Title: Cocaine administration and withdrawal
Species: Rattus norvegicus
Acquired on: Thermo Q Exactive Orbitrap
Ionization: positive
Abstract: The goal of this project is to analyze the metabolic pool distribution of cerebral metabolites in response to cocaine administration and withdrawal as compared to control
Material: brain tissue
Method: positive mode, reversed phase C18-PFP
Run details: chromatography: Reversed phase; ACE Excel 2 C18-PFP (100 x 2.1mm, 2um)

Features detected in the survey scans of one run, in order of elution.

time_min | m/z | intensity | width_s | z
5.99 | 412.9 | 1.6e5 | 3 | -
5.99 | 411.5 | 1.1e6 | 3 | -
5.99 | 624.6 | 1.0e6 | 2 | -
5.99 | 807.8 | 7.1e5 | 2 | 1
5.99 | 625.5 | 6.7e5 | 2 | 1
5.99 | 620.4 | 3.0e5 | 2 | -
5.99 | 410.3 | 2.7e5 | 3 | -
5.99 | 621.3 | 2.4e5 | 3 | 1
5.99 | 818.8 | 2.4e5 | 2 | -
5.99 | 426.3 | 1.4e5 | 2 | -
5.99 | 897.0 | 1.4e5 | 2 | -
5.99 | 427.4 | 1.3e5 | 2 | -
6.00 | 503.2 | 2.8e5 | 2 | 1
6.00 | 505.3 | 1.6e5 | 2 | -
6.00 | 507.3 | 1.4e5 | 2 | 1
6.03 | 206.6 | 9.4e5 | 3 | -
6.03 | 330.8 | 5.6e5 | 3 | 1
6.03 | 198.8 | 2.9e5 | 19 | -
6.03 | 332.7 | 2.5e5 | 3 | 1
6.03 | 207.9 | 2.5e5 | 3 | -
6.04 | 204.7 | 1.3e6 | 3 | -
6.04 | 173.0 | 1.3e6 | 3 | -
6.04 | 174.9 | 8.0e5 | 3 | 1
6.04 | 328.7 | 7.3e5 | 3 | -
6.04 | 326.7 | 5.6e5 | 3 | -
6.04 | 208.7 | 5.2e5 | 3 | 1
6.04 | 177.0 | 4.8e5 | 3 | -
6.04 | 161.0 | 3.2e5 | 2 | -
6.04 | 330.0 | 3.0e5 | 3 | -
6.04 | 282.7 | 2.8e5 | 7 | -
6.04 | 288.6 | 2.5e5 | 2 | -
6.04 | 268.7 | 1.7e5 | 8 | -
6.04 | 256.9 | 2.1e5 | 3 | 1
6.04 | 328.1 | 1.8e5 | 3 | -
6.14 | 822.4 | 2.6e5 | 12 | -
6.14 | 410.8 | 1.4e5 | 2 | 1
6.14 | 612.2 | 1.3e5 | 4 | 1
6.14 | 898.5 | 1.3e5 | 14 | -
6.18 | 608.3 | 1.5e5 | 15 | -
6.19 | 823.5 | 1.3e5 | 12 | -
